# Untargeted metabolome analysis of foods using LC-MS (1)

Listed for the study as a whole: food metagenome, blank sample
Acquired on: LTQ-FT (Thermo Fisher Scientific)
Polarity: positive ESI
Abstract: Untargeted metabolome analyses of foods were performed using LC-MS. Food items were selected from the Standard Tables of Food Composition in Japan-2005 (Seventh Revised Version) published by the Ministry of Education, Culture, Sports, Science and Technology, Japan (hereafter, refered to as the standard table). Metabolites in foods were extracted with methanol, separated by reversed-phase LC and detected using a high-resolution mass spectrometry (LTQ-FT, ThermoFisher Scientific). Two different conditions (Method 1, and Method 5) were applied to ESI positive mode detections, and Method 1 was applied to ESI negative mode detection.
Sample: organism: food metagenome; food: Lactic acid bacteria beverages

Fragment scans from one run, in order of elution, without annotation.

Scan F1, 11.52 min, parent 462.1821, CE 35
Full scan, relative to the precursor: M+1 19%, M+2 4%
strong (>30%): 324.8448 343.0703
medium (5-30%): 162.9349 180.8293
weak (<5%): 288.7427 306.9150

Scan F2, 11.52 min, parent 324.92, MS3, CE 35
strong (>30%): 80.5193 162.9385 166.8044 253.3320

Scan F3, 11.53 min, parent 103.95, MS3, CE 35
strong (>30%): 58.1657 59.9847

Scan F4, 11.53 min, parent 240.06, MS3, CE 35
strong (>30%): 114.0748 180.1843 181.0367 194.1715 214.1228
medium (5-30%): 138.0544 152.0882

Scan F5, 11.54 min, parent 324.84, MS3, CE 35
strong (>30%): 162.8296 253.0935 289.0073 307.3449

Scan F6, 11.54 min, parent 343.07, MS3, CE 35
strong (>30%): 324.8015
medium (5-30%): 162.6404 287.5649
weak (<5%): 181.0869 289.4007 325.5081

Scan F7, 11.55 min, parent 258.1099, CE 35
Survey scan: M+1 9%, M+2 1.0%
strong (>30%): 104.0408

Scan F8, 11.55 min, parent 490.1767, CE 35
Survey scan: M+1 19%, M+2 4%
strong (>30%): 147.9403
medium (5-30%): 324.9074 343.0205

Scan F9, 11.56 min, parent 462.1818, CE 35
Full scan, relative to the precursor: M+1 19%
strong (>30%): 324.8517 342.8780
medium (5-30%): 162.7970
weak (<5%): 144.8531 180.9138 306.9498

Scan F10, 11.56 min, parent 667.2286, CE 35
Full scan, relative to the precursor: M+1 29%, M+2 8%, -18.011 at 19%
strong (>30%): 325.1039 487.0357 488.0175 650.2154
medium (5-30%): 257.2199 289.1411 344.3730 394.9942 452.2355 504.7708 505.9666

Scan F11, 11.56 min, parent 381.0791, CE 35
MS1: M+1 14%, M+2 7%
strong (>30%): 362.3368 374.3477
medium (5-30%): 136.9176 228.0211 321.0224

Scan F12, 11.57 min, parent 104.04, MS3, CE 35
strong (>30%): 60.0699

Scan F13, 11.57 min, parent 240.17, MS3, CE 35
strong (>30%): 114.0379 180.9983 212.1094

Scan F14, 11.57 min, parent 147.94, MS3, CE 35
strong (>30%): 129.9973
medium (5-30%): 101.9921

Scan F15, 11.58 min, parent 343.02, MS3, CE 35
strong (>30%): 324.9447

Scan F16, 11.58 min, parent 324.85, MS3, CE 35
strong (>30%): 162.9181
medium (5-30%): 271.1050

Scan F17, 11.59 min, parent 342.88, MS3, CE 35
strong (>30%): 325.2018
medium (5-30%): 322.7525

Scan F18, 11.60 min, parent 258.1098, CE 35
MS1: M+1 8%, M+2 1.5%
strong (>30%): 104.0410

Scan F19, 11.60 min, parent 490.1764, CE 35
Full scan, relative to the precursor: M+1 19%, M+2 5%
strong (>30%): 147.9738
medium (5-30%): 324.9357 342.9656

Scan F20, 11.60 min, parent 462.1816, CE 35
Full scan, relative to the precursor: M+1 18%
strong (>30%): 325.0328 342.9089
medium (5-30%): 162.8941 306.8192
weak (<5%): 144.9677 270.9910 444.0471

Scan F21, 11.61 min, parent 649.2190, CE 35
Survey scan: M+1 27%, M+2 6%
strong (>30%): 325.0774 486.7666
medium (5-30%): 270.9254 289.0768 613.4763
weak (<5%): 504.7606 619.5966

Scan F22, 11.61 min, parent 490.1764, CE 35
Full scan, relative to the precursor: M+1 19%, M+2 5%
strong (>30%): 147.9737 148.9339
medium (5-30%): 319.7683 325.2613 326.1190 342.9078 344.1478 472.4184 478.7237
weak (<5%): 162.9272 308.1701

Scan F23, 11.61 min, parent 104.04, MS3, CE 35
strong (>30%): 59.9506
medium (5-30%): 57.9032

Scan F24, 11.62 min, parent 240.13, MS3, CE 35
strong (>30%): 114.1897 181.1619 194.2329
medium (5-30%): 56.7366 179.9400 212.1034

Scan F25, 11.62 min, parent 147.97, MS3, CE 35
strong (>30%): 129.9994
medium (5-30%): 102.0085

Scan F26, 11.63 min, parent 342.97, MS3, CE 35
strong (>30%): 163.1483 325.0305

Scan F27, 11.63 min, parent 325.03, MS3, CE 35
strong (>30%): 163.0314
medium (5-30%): 247.0267

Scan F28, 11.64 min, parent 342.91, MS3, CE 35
strong (>30%): 325.0286

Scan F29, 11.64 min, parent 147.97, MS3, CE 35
strong (>30%): 130.0247
medium (5-30%): 101.9519

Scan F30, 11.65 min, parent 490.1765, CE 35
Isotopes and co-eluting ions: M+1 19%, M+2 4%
strong (>30%): 147.9340
medium (5-30%): 324.9822 343.1313
